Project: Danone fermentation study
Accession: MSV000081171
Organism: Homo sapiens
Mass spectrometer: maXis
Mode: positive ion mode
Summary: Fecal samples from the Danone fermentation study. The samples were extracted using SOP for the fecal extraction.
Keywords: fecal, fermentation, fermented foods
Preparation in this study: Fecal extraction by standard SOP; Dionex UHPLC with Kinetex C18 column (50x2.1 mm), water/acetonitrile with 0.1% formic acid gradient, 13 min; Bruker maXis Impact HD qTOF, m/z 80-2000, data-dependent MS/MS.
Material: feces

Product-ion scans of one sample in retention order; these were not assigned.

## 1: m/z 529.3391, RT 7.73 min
151.0733: 3279; 195.0670: 1688; 197.0822: 1591; 217.1933: 1851; 223.0600: 3181; 227.1271: 2402; 245.1392: 1331; 251.0540: 8018; 269.0646: 10000; 270.0728: 1428; 325.1301: 4707; 326.1224: 2046; 381.1964: 4871; 399.2046: 1624; 526.3693: 1753; 526.4363: 1428; 527.3649: 1721; 527.4143: 1753

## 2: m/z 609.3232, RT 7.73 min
305.2958: 2661; 313.2345: 986; 423.3332: 895; 497.2015: 1307; 538.8359: 1032; 551.2985: 895; 553.2627: 1101; 554.2597: 1078; 577.3924: 1422; 578.3990: 1124; 597.3826: 1331; 597.8885: 3579; 598.3408: 848; 605.9156: 1193; 606.4128: 1009; 607.4279: 1467; 607.4677: 1261; 609.3273: 10000

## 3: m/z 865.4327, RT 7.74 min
551.3190: 2717; 552.3174: 850; 861.5740: 1053; 862.5121: 407; 862.5880: 980; 863.4471: 573; 863.5238: 10000

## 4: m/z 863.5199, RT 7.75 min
157.1189: 484; 175.1404: 726; 277.2203: 570; 294.2092: 826; 299.1202: 555; 309.2774: 499; 365.1331: 826; 549.2913: 484; 551.3170: 1339; 552.3144: 527; 859.5152: 513; 859.6470: 883; 860.5388: 1097; 860.6092: 555; 861.5229: 698; 861.5789: 784; 861.6210: 784; 863.5214: 10000

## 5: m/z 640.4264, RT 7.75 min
151.1103: 1154; 159.1353: 994; 171.1198: 1122; 186.1283: 1154; 242.2854: 961; 253.0722: 961; 263.2045: 1089; 325.1992: 3174; 337.1134: 2661; 337.2930: 1282; 465.3742: 1410; 483.3733: 2115; 637.3660: 1923; 637.4288: 2661; 637.5891: 1122; 637.8856: 1538; 637.9509: 1089; 640.4318: 10000

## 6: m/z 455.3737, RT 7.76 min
107.0862: 803; 123.0805: 776; 125.0924: 831; 143.0750: 859; 167.0615: 803; 170.0714: 748; 180.9859: 776; 199.1297: 803; 201.1615: 1080; 204.9261: 776; 219.1319: 831; 233.1859: 831; 289.2541: 831; 395.2563: 886; 437.3532: 1329; 453.3210: 831; 453.5172: 1469; 455.3737: 10000

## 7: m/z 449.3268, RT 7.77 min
85.0965: 378; 138.0967: 362; 169.0969: 551; 202.1748: 394; 220.2104: 504; 221.1081: 472; 273.1838: 441; 285.1120: 520; 297.2206: 441; 356.3603: 551; 367.3401: 472; 385.3513: 410; 413.3285: 520; 446.3259: 394; 447.2772: 425; 447.3346: 850; 447.3846: 457; 449.3235: 10000

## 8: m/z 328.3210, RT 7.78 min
83.0458: 555; 83.0834: 643; 97.0991: 731; 111.1141: 643; 133.0880: 702; 137.0025: 789; 158.1894: 468; 169.1261: 818; 184.2028: 877; 191.1809: 468; 198.1334: 673; 217.0802: 585; 292.1915: 555; 309.2318: 818; 310.3042: 526; 326.1915: 526; 326.2830: 1111; 328.3185: 10000

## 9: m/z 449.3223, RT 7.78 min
84.0522: 571; 105.0639: 486; 164.9225: 529; 167.0708: 698; 177.1284: 529; 183.0483: 782; 185.1608: 529; 195.1319: 486; 252.1964: 592; 280.2590: 486; 355.3123: 508; 388.3622: 571; 413.3583: 529; 431.3328: 761; 432.3286: 508; 433.3751: 698; 447.3835: 529; 449.3280: 10000

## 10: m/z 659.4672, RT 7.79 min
81.0322: 2196; 87.0423: 2534; 99.0829: 2297; 108.0841: 1554; 117.0921: 10000; 159.1375: 1824; 175.1324: 6519; 176.1330: 2433; 186.1229: 7603; 215.1434: 4832; 233.1783: 2196; 244.1681: 2871; 273.1912: 3647; 308.2973: 1791; 447.2903: 1689; 656.4596: 1892; 657.4532: 3479; 659.4624: 1757

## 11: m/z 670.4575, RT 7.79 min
81.0304: 635; 117.0904: 1219; 157.1157: 543; 175.1320: 1187; 186.1243: 952; 197.1158: 384; 215.1429: 543; 273.1905: 1019; 326.2018: 426; 415.2324: 418; 430.2766: 351; 626.9420: 401; 667.3719: 610; 667.4443: 1194; 667.5225: 1103; 667.9788: 952; 668.5138: 1254; 670.4589: 10000

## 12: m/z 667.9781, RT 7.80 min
81.0301: 1870; 117.0918: 5430; 175.1320: 3633; 186.1183: 2517; 233.1767: 2051; 273.1884: 3633; 292.2343: 1583; 325.1974: 1691; 337.1075: 2302; 357.2521: 2590; 389.2516: 3237; 505.3315: 2949; 659.4916: 1691; 665.3147: 1942; 665.3666: 2266; 665.4370: 10000; 666.4323: 4963; 667.9823: 2302

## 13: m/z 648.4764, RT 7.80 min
85.1038: 981; 87.0443: 1057; 115.0765: 1000; 117.0904: 5942; 118.0940: 1302; 146.1125: 830; 153.0964: 755; 166.1296: 1415; 175.1309: 6548; 233.1745: 4490; 234.1848: 1094; 291.2198: 1113; 337.1049: 10000; 338.0996: 2151; 365.1374: 1151; 645.4055: 1547; 645.4423: 1339; 645.5075: 1339

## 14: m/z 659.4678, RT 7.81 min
81.0288: 2245; 99.0782: 1396; 117.0904: 10000; 118.0950: 1322; 157.1055: 2045; 175.1311: 5210; 186.1227: 6157; 215.1430: 7358; 233.1737: 3965; 244.1641: 4114; 273.1866: 3066; 290.2081: 1497; 291.2168: 1671; 313.1988: 1497; 320.2406: 2020; 621.4219: 1820; 643.4633: 1571; 657.4797: 2219

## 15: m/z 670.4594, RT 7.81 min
117.0887: 507; 118.0918: 348; 157.0858: 342; 175.1314: 1120; 186.1219: 548; 215.1429: 318; 233.1752: 519; 244.1660: 607; 273.1878: 312; 325.2000: 289; 447.2867: 348; 659.4721: 536; 667.4509: 519; 667.5083: 1002; 667.9745: 714; 668.4469: 513; 668.5114: 1191; 670.4585: 10000

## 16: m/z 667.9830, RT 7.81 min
115.0742: 1877; 117.0898: 4524; 125.0948: 1323; 157.1115: 2216; 175.1295: 2676; 186.1235: 2092; 215.1465: 2461; 233.1732: 2585; 302.2100: 1785; 389.2604: 1631; 401.2912: 1354; 447.2888: 1815; 621.4187: 1384; 665.3400: 1661; 665.4413: 10000; 665.6136: 1508; 666.4385: 2646; 667.9837: 4492

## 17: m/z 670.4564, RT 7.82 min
117.0902: 792; 175.1301: 320; 186.1232: 428; 215.1449: 413; 233.1774: 330; 244.1652: 522; 273.1875: 467; 323.1223: 275; 365.1296: 388; 429.2804: 261; 659.4603: 384; 659.9676: 330; 667.3870: 330; 667.4409: 261; 667.5093: 817; 667.9802: 1087; 668.4875: 433; 670.4573: 10000

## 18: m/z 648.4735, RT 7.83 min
85.1019: 661; 101.0947: 1271; 108.0853: 1136; 117.0902: 10000; 166.1236: 898; 175.1326: 3899; 176.1411: 695; 204.1555: 2135; 233.1740: 3982; 242.1745: 627; 262.1931: 3865; 291.2117: 1644; 319.1530: 831; 320.2389: 1068; 337.1040: 9644; 338.1053: 2729; 645.4902: 1237; 645.6091: 746

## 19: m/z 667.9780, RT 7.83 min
81.0295: 1537; 101.0938: 1615; 117.0891: 2188; 175.1297: 1797; 186.1253: 4766; 215.1480: 2057; 233.1707: 2031; 244.1649: 3828; 273.1841: 2629; 302.2082: 2109; 331.2426: 2344; 357.2579: 2656; 465.3403: 1719; 563.3690: 1641; 659.9602: 3176; 665.4391: 10000; 666.4348: 4348; 667.9789: 6040

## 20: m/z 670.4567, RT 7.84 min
101.0970: 346; 117.0910: 439; 175.1299: 193; 186.1243: 471; 215.1460: 381; 233.1743: 300; 244.1645: 563; 273.1930: 246; 302.2136: 267; 331.2142: 303; 371.2404: 282; 389.2473: 474; 447.3170: 193; 667.3875: 250; 667.5070: 749; 667.9774: 956; 668.4875: 870; 670.4556: 10000

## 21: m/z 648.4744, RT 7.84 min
108.0870: 1567; 115.0738: 792; 117.0909: 5312; 133.0859: 1826; 137.1047: 2634; 146.1133: 1324; 157.1223: 1263; 175.1306: 4917; 195.1510: 1263; 204.1541: 1705; 233.1765: 2649; 291.2219: 1857; 291.7237: 867; 337.1063: 10000; 338.1071: 1765; 645.3757: 989; 645.4495: 974; 645.4918: 1005

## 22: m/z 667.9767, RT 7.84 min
100.0889: 2642; 117.0911: 3616; 175.1115: 2043; 175.1332: 4561; 186.1263: 4780; 215.1477: 2233; 227.1264: 1855; 233.1745: 3081; 255.1619: 1572; 323.0873: 1855; 331.2232: 2452; 371.2327: 1824; 447.2975: 2264; 621.4208: 2327; 659.9677: 3459; 665.4332: 10000; 666.4506: 4529; 667.9756: 8115

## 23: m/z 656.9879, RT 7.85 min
81.0310: 2213; 101.0948: 5464; 108.0840: 1709; 115.0761: 2717; 117.0907: 10000; 118.0919: 1904; 157.0998: 1793; 175.1339: 3613; 186.1251: 4033; 215.1442: 3921; 233.1746: 5854; 244.1654: 6641; 262.1956: 1848; 273.1858: 2297; 291.2175: 3726; 389.2540: 2688; 447.2945: 2213; 563.3794: 1960

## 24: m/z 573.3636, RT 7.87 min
149.0618: 554; 165.0192: 2764; 183.0295: 1671; 211.0201: 1418; 239.0200: 1060; 257.0289: 10000; 258.0364: 742; 267.2782: 978; 279.2365: 546; 308.2968: 636; 313.0894: 2046; 369.1544: 2299; 370.1562: 457; 387.1725: 513; 443.2266: 1255; 499.2851: 1149; 571.3453: 587; 571.3990: 627

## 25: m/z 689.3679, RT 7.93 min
87.0773: 1010; 117.0872: 2896; 203.1920: 1077; 233.0740: 1482; 233.1707: 1111; 270.7126: 1111; 272.0756: 1111; 429.2899: 1077; 497.2709: 1818; 529.3482: 1044; 531.3925: 1279; 539.3047: 1077; 685.5113: 1010; 685.9680: 1852; 686.4741: 1886; 687.4157: 6870; 687.4969: 10000; 689.3679: 8857

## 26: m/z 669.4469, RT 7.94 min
151.0102: 1376; 187.0232: 1376; 215.1438: 1611; 272.0895: 1376; 301.2021: 1208; 306.0419: 1477; 311.2948: 1510; 325.1996: 1410; 397.2717: 1477; 407.1970: 1309; 529.0829: 1443; 539.3181: 1376; 665.4465: 2214; 666.4414: 4800; 666.5120: 1779; 667.4130: 2751; 667.5143: 4563; 669.4525: 10000

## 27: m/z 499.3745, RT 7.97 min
159.1138: 281; 178.1725: 217; 179.9910: 211; 200.1146: 204; 222.1520: 428; 240.1578: 256; 240.1937: 224; 250.7162: 224; 299.2558: 217; 458.3168: 224; 459.3225: 2377; 460.3261: 677; 461.3300: 607; 465.3699: 211; 477.3481: 236; 496.5759: 537; 497.3600: 799; 499.3749: 10000

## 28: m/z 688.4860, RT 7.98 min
101.0927: 2108; 117.0893: 10000; 131.0744: 2491; 169.0124: 1501; 175.1358: 3418; 178.9954: 1757; 186.1273: 4153; 197.0082: 3611; 198.0147: 2236; 215.1478: 6582; 233.1747: 3931; 273.1609: 1598; 273.1859: 2333; 479.2563: 5977; 480.2668: 2844; 685.4252: 1661; 685.4623: 1501; 688.4810: 3450

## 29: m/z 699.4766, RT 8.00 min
99.0791: 252; 117.0891: 1138; 175.1322: 523; 177.1181: 266; 186.1259: 385; 215.1449: 262; 244.1641: 335; 273.1861: 491; 292.2139: 248; 302.2120: 372; 401.2281: 381; 688.4861: 266; 688.9857: 353; 696.4428: 280; 696.4833: 317; 696.9952: 840; 697.5013: 1207; 699.4785: 10000

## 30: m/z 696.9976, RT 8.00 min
117.0892: 6011; 157.1210: 2222; 175.1316: 3284; 186.1280: 4041; 215.1449: 6162; 233.1713: 2474; 234.1847: 2878; 244.1653: 2424; 273.1949: 4949; 282.1179: 2374; 282.1885: 3081; 447.2862: 2273; 505.3419: 3284; 688.9792: 2524; 694.4761: 3333; 695.0435: 2323; 695.4623: 3789; 696.9996: 10000

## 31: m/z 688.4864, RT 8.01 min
99.0806: 3552; 117.0906: 9277; 157.1220: 2744; 175.1328: 10000; 186.1229: 6445; 215.1443: 3618; 233.1740: 3618; 234.1801: 1489; 244.1631: 6108; 273.1865: 3127; 291.2253: 1575; 302.2049: 2744; 302.7106: 2042; 331.2132: 1724; 447.2993: 2277; 505.3343: 1724; 621.4059: 1915; 685.4705: 2256

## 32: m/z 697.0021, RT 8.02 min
99.0788: 2588; 117.0900: 5703; 175.1286: 5088; 176.1385: 2456; 215.1474: 2676; 244.1675: 4868; 302.2028: 4648; 302.7106: 2500; 311.2908: 2676; 331.7261: 2412; 389.2429: 2852; 505.3380: 3508; 621.4185: 2764; 679.4605: 2983; 688.4941: 4385; 688.9931: 3201; 695.4554: 2808; 697.0009: 10000

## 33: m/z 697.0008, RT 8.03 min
81.0289: 2416; 99.0803: 1747; 117.0896: 7031; 175.1326: 2942; 186.1222: 1890; 215.1402: 2129; 233.1770: 3254; 244.1674: 3540; 273.1902: 2273; 302.2108: 4282; 328.7500: 1866; 331.2141: 2416; 389.2491: 2727; 505.3283: 1842; 563.3867: 2798; 688.9794: 1914; 694.5201: 2917; 697.0033: 10000

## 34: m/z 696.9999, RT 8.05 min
99.0791: 3511; 117.0925: 10000; 175.1322: 4072; 186.1212: 3674; 215.1445: 5332; 273.1914: 3079; 302.2043: 3113; 311.2959: 3047; 389.2516: 3013; 445.3085: 2218; 447.2949: 3345; 447.8113: 2318; 505.3369: 3708; 563.3894: 2947; 621.4191: 4900; 688.9933: 2715; 689.4796: 2549; 696.9984: 8379

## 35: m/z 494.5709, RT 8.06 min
93.0669: 171; 128.0832: 165; 161.1337: 152; 163.1136: 190; 201.1155: 285; 209.1513: 184; 240.1644: 349; 242.2829: 273; 283.2641: 165; 295.0903: 171; 343.8373: 184; 399.3108: 203; 459.3737: 209; 474.3485: 273; 492.3006: 247; 492.3528: 260; 492.3795: 228; 494.5657: 10000

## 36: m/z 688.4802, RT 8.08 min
99.0785: 2910; 115.0743: 7246; 117.0898: 10000; 157.1053: 2363; 175.1318: 4441; 186.1251: 3845; 206.1415: 2104; 214.1341: 2156; 215.1446: 5845; 233.1739: 1948; 244.1670: 6855; 273.1860: 3767; 331.2014: 2181; 349.2618: 2052; 389.2515: 2104; 505.3287: 2546; 563.3725: 3013; 621.4171: 2416

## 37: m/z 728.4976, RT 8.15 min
117.0924: 1081; 159.1330: 490; 175.1314: 914; 186.1264: 765; 215.1467: 1031; 273.1920: 449; 291.2169: 615; 357.2790: 707; 418.2881: 441; 717.5327: 507; 724.4556: 573; 724.6004: 557; 725.4501: 715; 725.4877: 823; 726.0280: 1056; 726.5239: 2427; 726.5743: 632; 728.5008: 10000

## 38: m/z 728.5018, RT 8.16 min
117.0923: 969; 175.1312: 349; 215.1453: 694; 233.1720: 593; 291.2216: 334; 357.2767: 281; 399.2579: 281; 563.3828: 456; 574.3608: 275; 603.4255: 334; 717.5175: 286; 718.0084: 482; 724.9819: 339; 725.4549: 297; 725.5240: 334; 726.0211: 2183; 726.5204: 1896; 728.4987: 10000

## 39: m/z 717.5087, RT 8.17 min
81.0302: 1002; 99.0784: 1259; 117.0908: 10000; 175.1329: 6099; 186.1244: 4626; 204.1537: 1088; 215.1449: 3369; 233.1755: 4990; 244.1668: 5225; 245.1661: 1791; 262.1904: 1088; 273.1882: 2068; 418.8073: 1194; 447.2924: 1194; 563.3664: 1002; 621.4062: 981; 715.4789: 1300; 715.5372: 1109

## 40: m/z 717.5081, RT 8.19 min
81.0318: 1377; 99.0795: 2208; 115.0762: 2239; 117.0909: 10000; 175.1335: 5161; 186.1234: 6987; 215.1444: 4766; 233.1755: 3918; 244.1638: 3328; 245.1706: 1559; 273.1877: 3904; 302.2101: 2451; 331.2171: 1543; 389.2506: 1588; 447.2963: 3721; 505.3351: 3389; 621.4219: 1982; 679.4529: 1301

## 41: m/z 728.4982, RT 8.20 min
117.0893: 707; 175.1311: 290; 186.1224: 349; 215.1466: 332; 233.1776: 279; 244.1644: 244; 273.1897: 543; 302.2107: 212; 389.2513: 345; 447.2967: 500; 505.3491: 251; 679.4556: 242; 717.5173: 386; 724.4688: 247; 724.9735: 384; 726.0175: 1564; 726.5319: 903; 728.4979: 10000

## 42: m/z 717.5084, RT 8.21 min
99.0802: 2695; 115.0714: 2053; 117.0903: 10000; 157.1190: 2209; 175.1315: 4561; 186.1259: 5659; 215.1437: 4890; 233.1752: 3699; 244.1659: 5752; 273.1873: 5391; 302.2091: 4263; 389.2533: 4060; 447.2935: 3433; 505.3318: 2852; 563.3749: 4028; 621.4206: 3589; 622.4166: 1833; 679.4600: 2695

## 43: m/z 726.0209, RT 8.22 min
117.0924: 6504; 175.1326: 4609; 186.1258: 3879; 244.1664: 4055; 302.2058: 1908; 331.2253: 1956; 447.3035: 2401; 505.3354: 1813; 563.3773: 2654; 621.3279: 2019; 717.5012: 2209; 722.5850: 4055; 723.3917: 6709; 723.4594: 1844; 723.5496: 2385; 724.3972: 3210; 724.4688: 5405; 726.0211: 10000

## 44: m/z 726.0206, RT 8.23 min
117.0902: 2766; 175.1311: 1794; 186.1241: 1866; 233.1722: 1379; 244.1636: 1835; 273.1832: 1562; 302.2102: 2161; 447.2907: 1587; 563.3716: 1562; 621.4199: 1379; 717.5095: 1731; 718.0052: 1562; 722.5953: 1691; 723.3925: 6738; 723.4952: 1571; 724.3976: 2959; 724.4689: 4194; 726.0206: 10000

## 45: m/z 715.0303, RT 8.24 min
81.0306: 1942; 101.0953: 1737; 115.0757: 2559; 117.0904: 10000; 157.1177: 1997; 175.1324: 4719; 186.1254: 3325; 215.1450: 1819; 233.1758: 2299; 244.1652: 2832; 262.1968: 1957; 273.1870: 4883; 302.2042: 2502; 389.2496: 1642; 447.2998: 3433; 505.3331: 1833; 563.3719: 2517; 621.4083: 1737

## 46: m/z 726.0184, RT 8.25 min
117.0909: 4839; 157.1216: 1931; 175.1337: 2896; 215.1466: 2002; 233.1736: 2874; 273.1908: 2788; 302.2065: 2729; 389.2581: 1812; 447.2932: 2634; 505.3334: 4338; 563.3757: 3098; 621.4175: 1824; 717.5042: 2419; 718.0162: 1991; 723.3950: 7222; 724.3942: 4111; 724.4707: 8105; 726.0212: 10000

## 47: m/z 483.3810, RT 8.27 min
95.0879: 450; 131.0654: 428; 151.1123: 259; 156.1445: 248; 162.1730: 270; 163.0726: 259; 191.1078: 270; 196.1050: 360; 207.1000: 270; 337.0981: 270; 357.3072: 259; 437.6728: 270; 449.3520: 282; 480.2392: 304; 481.2492: 282; 481.3246: 462; 481.3699: 890; 483.3793: 10000

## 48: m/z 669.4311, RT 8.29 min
81.0308: 404; 87.0421: 4023; 101.0682: 414; 117.0885: 471; 200.1210: 895; 203.1258: 799; 229.1451: 481; 287.1666: 366; 295.1897: 395; 313.1720: 366; 316.2081: 404; 366.1340: 385; 374.6577: 375; 647.4338: 693; 653.5348: 443; 666.9488: 2339; 667.4579: 2146; 669.4288: 10000

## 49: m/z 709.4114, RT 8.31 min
117.0910: 255; 157.1204: 436; 175.1352: 424; 204.1532: 337; 229.1411: 255; 233.1716: 510; 337.1029: 806; 365.1346: 1687; 366.0992: 247; 651.3286: 403; 652.3341: 325; 653.3542: 296; 706.4716: 481; 706.5676: 288; 706.9674: 667; 707.3964: 3748; 707.4792: 547; 709.4138: 10000

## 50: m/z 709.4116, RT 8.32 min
87.0449: 204; 117.0911: 341; 175.1301: 361; 337.1025: 341; 365.1385: 1282; 505.2829: 346; 579.2797: 316; 605.3226: 189; 653.3578: 421; 654.3475: 308; 706.4594: 192; 707.3968: 4602; 707.4866: 621; 709.4143: 10000

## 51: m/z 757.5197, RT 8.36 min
117.0912: 679; 118.0930: 135; 157.1039: 257; 175.1300: 323; 215.1429: 305; 233.1725: 188; 244.1656: 271; 273.1848: 199; 302.2129: 157; 365.1300: 139; 389.2578: 298; 447.3114: 141; 679.4654: 149; 737.4982: 172; 746.5211: 232; 755.0418: 1820; 755.5449: 1337; 757.5206: 10000

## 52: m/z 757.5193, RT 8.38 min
117.0903: 443; 175.1326: 445; 186.1260: 194; 215.1479: 182; 233.1743: 206; 273.1848: 447; 389.2516: 217; 447.2964: 311; 505.3343: 244; 506.3381: 184; 621.4150: 206; 679.4609: 172; 746.5338: 437; 747.0460: 169; 755.0419: 1666; 755.4824: 218; 755.5455: 1281; 757.5193: 10000

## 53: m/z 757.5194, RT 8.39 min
81.0301: 129; 99.0807: 165; 117.0906: 389; 175.1321: 282; 215.1459: 316; 244.1696: 183; 273.1866: 312; 302.2093: 331; 389.2506: 252; 447.2910: 270; 505.3341: 141; 563.3806: 152; 679.4550: 188; 746.5303: 215; 747.0316: 278; 755.0411: 1627; 755.5415: 1329; 757.5209: 10000

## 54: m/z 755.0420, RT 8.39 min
99.0783: 1672; 117.0901: 2576; 175.1348: 2272; 215.1451: 2137; 233.1735: 1521; 244.1637: 2280; 273.1866: 1718; 302.2016: 1691; 331.2253: 2280; 389.2505: 1879; 447.2932: 2925; 505.3355: 2218; 563.3812: 1842; 621.4128: 1279; 679.4640: 1163; 737.5062: 1736; 752.5739: 1234; 755.0443: 10000

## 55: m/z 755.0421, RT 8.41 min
99.0795: 1189; 115.0740: 1505; 117.0910: 3618; 175.1320: 2318; 233.1743: 1136; 273.1900: 1670; 302.2069: 1760; 331.2305: 1091; 389.2548: 1874; 447.2929: 1655; 505.3364: 3499; 506.3425: 1129; 621.4145: 1279; 679.4550: 1603; 737.5047: 2054; 746.5314: 1874; 747.0333: 1016; 755.0418: 10000

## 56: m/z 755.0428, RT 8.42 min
117.0909: 3262; 175.1357: 3359; 186.1227: 2159; 215.1434: 3013; 244.1649: 2451; 273.1898: 3530; 302.2066: 2786; 331.2143: 2084; 389.2535: 2074; 447.2946: 2235; 505.3337: 3640; 563.3798: 3467; 621.4171: 2603; 679.4595: 2139; 746.5389: 2117; 747.0330: 1879; 752.5692: 2192; 755.0413: 10000

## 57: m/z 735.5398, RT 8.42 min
87.0450: 2096; 99.0817: 1794; 101.0947: 2343; 108.0874: 2932; 115.0771: 3369; 117.0904: 8276; 137.1053: 2686; 175.1331: 8975; 176.1358: 1506; 204.1539: 3945; 233.1750: 10000; 262.1980: 3000; 291.2179: 2917; 349.2554: 1753; 425.3115: 1521; 733.0027: 1438; 733.4881: 1438; 733.5388: 1603

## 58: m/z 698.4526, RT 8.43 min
81.0322: 394; 87.0434: 2302; 101.0983: 305; 117.0938: 344; 200.1194: 833; 203.1317: 490; 204.1281: 375; 229.1441: 541; 233.1693: 337; 319.2122: 305; 401.2247: 312; 675.4460: 324; 675.9494: 324; 695.5077: 509; 695.9800: 3831; 696.4806: 3657; 696.5602: 617; 698.4553: 10000

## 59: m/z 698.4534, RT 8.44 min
81.0292: 291; 87.0432: 2473; 101.0612: 230; 145.0885: 314; 200.1211: 540; 203.1258: 638; 229.1453: 399; 249.1063: 197; 258.1581: 347; 316.2097: 432; 646.4187: 230; 675.4548: 352; 681.5052: 244; 695.4979: 258; 695.9074: 328; 695.9738: 2932; 696.4756: 2910; 698.4546: 10000

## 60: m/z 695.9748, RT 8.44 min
81.0296: 1013; 87.0436: 9746; 200.1200: 1013; 203.1247: 1055; 258.1636: 844; 311.2997: 1182; 337.1025: 865; 439.2940: 844; 533.3375: 1140; 545.3625: 1140; 609.7220: 865; 675.4795: 949; 675.9523: 949; 692.4778: 1329; 692.5173: 865; 693.5023: 3228; 694.0052: 2468; 695.9774: 10000

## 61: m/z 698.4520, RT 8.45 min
81.0309: 231; 87.0436: 1331; 203.1295: 276; 229.1428: 237; 258.1592: 537; 287.1830: 271; 287.6883: 621; 533.3273: 251; 591.3726: 227; 675.3394: 276; 675.4357: 207; 675.9490: 300; 695.4940: 552; 695.5597: 281; 695.9727: 2986; 696.4779: 2971; 696.5522: 291; 698.4509: 10000

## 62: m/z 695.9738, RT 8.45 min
87.0443: 7148; 145.0840: 1582; 203.1228: 2174; 229.1437: 989; 258.1562: 824; 261.1688: 1400; 287.1738: 989; 287.6973: 791; 345.2254: 824; 533.3486: 1087; 649.4041: 873; 675.4479: 1648; 683.7560: 791; 692.4711: 1071; 692.5242: 709; 693.4973: 5122; 694.0023: 709; 695.9752: 10000

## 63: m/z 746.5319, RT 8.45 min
81.0314: 4509; 87.0450: 4332; 115.0758: 3130; 117.0901: 10000; 157.1206: 3307; 175.1339: 5612; 186.1227: 8251; 215.1458: 5531; 233.1759: 5590; 244.1660: 7935; 273.1891: 6872; 302.2087: 4509; 331.2289: 5062; 389.2454: 5810; 447.2932: 5139; 505.3332: 5907; 621.4149: 4410; 744.8488: 7618

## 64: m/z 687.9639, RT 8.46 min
87.0443: 10000; 191.1179: 936; 200.1147: 985; 203.1280: 3252; 229.1421: 1699; 255.1583: 1428; 316.2007: 1478; 337.1021: 1182; 417.2398: 1305; 428.3091: 862; 533.3397: 1084; 589.3599: 1331; 591.3644: 985; 684.4439: 1182; 684.5027: 1108; 685.4850: 1355; 685.5338: 3079; 686.4403: 1626

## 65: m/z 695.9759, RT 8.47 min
87.0437: 8406; 101.0996: 1114; 145.0843: 1261; 200.1224: 4015; 229.1388: 1114; 261.1646: 2039; 393.2361: 988; 515.3185: 1386; 589.3480: 924; 675.4731: 1680; 675.9592: 1870; 692.4788: 924; 692.5164: 1303; 693.4506: 2521; 693.4942: 4477; 693.9995: 1198; 694.4308: 1114; 695.9803: 10000

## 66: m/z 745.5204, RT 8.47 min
101.0954: 6885; 115.0724: 5000; 117.0902: 9385; 157.1200: 6294; 175.1301: 7617; 215.1437: 10000; 233.1757: 6206; 244.1693: 7236; 273.1851: 5708; 331.2195: 5088; 389.2532: 5205; 447.2932: 6030; 505.3341: 4587; 621.4203: 5498; 742.5016: 4500; 742.9957: 7061; 743.5178: 6733; 745.5153: 7881

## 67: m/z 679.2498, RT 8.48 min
175.1289: 437; 337.1039: 4272; 338.1067: 1252; 365.1362: 10000; 366.1380: 1873; 367.1408: 442; 677.4105: 1005; 677.4782: 1173

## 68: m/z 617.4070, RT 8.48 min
130.1046: 641; 157.1167: 806; 189.1302: 658; 203.1253: 707; 215.1511: 724; 294.2778: 970; 322.3259: 773; 325.2288: 658; 337.1116: 839; 614.4025: 1201; 614.4696: 773; 614.5938: 2698; 614.6959: 806; 614.9318: 1003; 615.4307: 2764; 615.4781: 1283; 615.6007: 1003; 617.4106: 10000

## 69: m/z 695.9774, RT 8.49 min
87.0419: 4431; 101.0601: 1604; 115.0809: 824; 200.1196: 1091; 229.1415: 1270; 242.1470: 869; 285.1765: 1091; 287.1866: 1470; 417.2464: 1158; 437.8253: 824; 675.4351: 1025; 692.4510: 1002; 692.4717: 1292; 693.3693: 936; 693.4901: 2830; 693.5380: 1626; 693.9952: 824; 695.9748: 10000

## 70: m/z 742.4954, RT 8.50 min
87.0440: 1602; 99.0814: 847; 101.0967: 938; 115.0757: 1293; 117.0900: 1442; 186.1215: 1110; 215.1469: 687; 228.8195: 812; 387.2413: 824; 447.2869: 1075; 525.3624: 778; 563.3663: 916; 679.4598: 950; 739.5566: 1282; 740.0282: 1648; 740.5217: 1133; 740.5906: 801; 742.4942: 10000

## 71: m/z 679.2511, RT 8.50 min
87.0426: 800; 337.1018: 3457; 338.1054: 1099; 365.1368: 10000; 366.1390: 1934; 367.1498: 481; 677.4312: 1104; 677.4665: 1175

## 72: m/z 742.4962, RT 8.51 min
81.0300: 851; 87.0427: 1112; 117.0909: 1132; 175.1326: 1283; 185.1158: 792; 331.2097: 902; 389.2537: 932; 447.2985: 822; 554.3681: 912; 679.4687: 1152; 719.9984: 782; 737.5016: 771; 738.5133: 862; 739.5172: 1082; 740.0181: 2905; 740.4833: 851; 740.5276: 2776; 742.4970: 10000

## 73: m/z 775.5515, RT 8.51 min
117.0892: 10000; 157.1218: 1622; 175.1330: 6685; 184.0763: 4456; 186.1227: 4421; 215.1446: 3584; 233.1766: 3743; 244.1670: 3867; 273.1909: 2888; 331.2260: 1444; 407.3090: 1907; 429.3745: 2354; 447.2976: 1782; 563.3735: 1355; 679.4703: 1836; 757.5300: 1372; 773.5082: 1747; 773.5782: 3279

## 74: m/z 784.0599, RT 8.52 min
81.0308: 1897; 117.0913: 4685; 175.1348: 2249; 186.1291: 1265; 215.1435: 1382; 273.1818: 2600; 313.2056: 1757; 331.2267: 2249; 505.3429: 2366; 545.3622: 1545; 679.4249: 1476; 775.5510: 3162; 776.0598: 2671; 780.4610: 1803; 781.4738: 1428; 781.5750: 4053; 782.4589: 1451; 784.0662: 10000
